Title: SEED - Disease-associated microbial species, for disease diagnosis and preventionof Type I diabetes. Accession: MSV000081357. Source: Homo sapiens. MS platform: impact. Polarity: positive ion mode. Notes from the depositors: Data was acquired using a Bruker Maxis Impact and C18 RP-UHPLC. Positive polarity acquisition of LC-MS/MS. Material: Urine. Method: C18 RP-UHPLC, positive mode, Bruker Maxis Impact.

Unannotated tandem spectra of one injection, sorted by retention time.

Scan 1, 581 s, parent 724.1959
[157.1062,41] [380.2564,71] [409.2762,71] [438.2986,97] [447.3052,47]
[467.3183,100] [467.8225,64] [496.3410,51] [505.3476,35] [525.3653,43]
[583.4105,39] [621.4285,43] [679.4734,89] [721.5001,71]

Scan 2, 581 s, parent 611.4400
[158.9675,1] [267.1640,1] [337.1117,1] [423.3758,1] [608.4341,1]
[608.6739,1] [611.4395,100]

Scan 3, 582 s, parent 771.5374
[226.9569,4] [447.3073,2] [725.5195,3] [725.8524,3] [726.1812,2]
[737.5253,2] [748.5345,2] [749.5382,2] [768.8740,2] [769.2064,2]
[769.4504,4] [769.5407,2] [769.9535,2] [771.5359,100]

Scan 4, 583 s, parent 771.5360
[158.9700,2] [226.9567,4] [447.2993,1] [725.5232,2] [725.8454,2]
[726.1866,2] [726.5212,1] [748.5281,2] [749.0373,2] [769.2149,1]
[769.4475,3] [769.8845,1] [769.9547,3] [771.5362,100]

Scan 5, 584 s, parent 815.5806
[117.0945,1] [175.1374,1] [447.3085,1] [505.3453,1] [621.4360,1]
[785.5504,1] [786.0596,1] [786.5600,6] [787.0593,4] [787.5623,1]
[812.5718,1] [813.4758,1] [813.9803,1] [815.5817,100]

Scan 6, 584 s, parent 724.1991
[380.2528,56] [389.2576,48] [409.2805,100] [409.7823,48] [438.3012,81]
[447.3043,99] [467.3290,75] [496.3412,68] [496.8413,48] [505.3434,57]
[525.3620,48] [690.4855,62] [721.5076,70] [722.5073,50]

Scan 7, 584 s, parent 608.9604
[129.9914,43] [158.9633,38] [173.1587,95] [226.9582,100] [240.9253,39]
[265.9680,41] [267.1651,40] [270.9813,44] [337.1060,51] [365.1479,47]
[606.4472,46] [606.5181,44] [607.4188,47]

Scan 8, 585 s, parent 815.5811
[117.0932,1] [186.1288,1] [389.2626,1] [447.3050,1] [505.3476,1]
[563.3922,1] [621.4309,1] [679.4741,1] [737.5246,1] [786.5632,1]
[815.5820,100]

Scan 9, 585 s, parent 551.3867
[133.0889,1] [158.9698,1] [184.8959,2] [233.0847,2] [240.9290,2]
[322.8722,2] [337.1179,5] [338.1122,4] [339.1219,1] [548.4722,5]
[549.4954,3] [549.8779,1] [551.3857,100]

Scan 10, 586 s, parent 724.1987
[380.2582,57] [409.2793,88] [438.3011,81] [467.3209,100] [467.8251,63]
[496.3386,99] [525.3635,77] [554.3858,61] [583.4078,61] [679.4801,50]
[690.4859,74] [690.9835,84] [720.5159,49] [721.5087,81]

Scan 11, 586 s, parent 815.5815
[117.0933,1] [337.1132,1] [389.2609,1] [447.3036,1] [505.3471,1]
[563.3896,1] [621.4327,1] [679.4779,1] [737.5161,1] [815.5814,100]

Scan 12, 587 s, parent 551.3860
[240.9238,1] [337.1153,3] [338.1205,3] [339.1218,1] [389.2581,1]
[447.3023,1] [505.3527,1] [548.4802,1] [549.3434,1] [549.4027,1]
[549.4797,2] [551.3849,100]
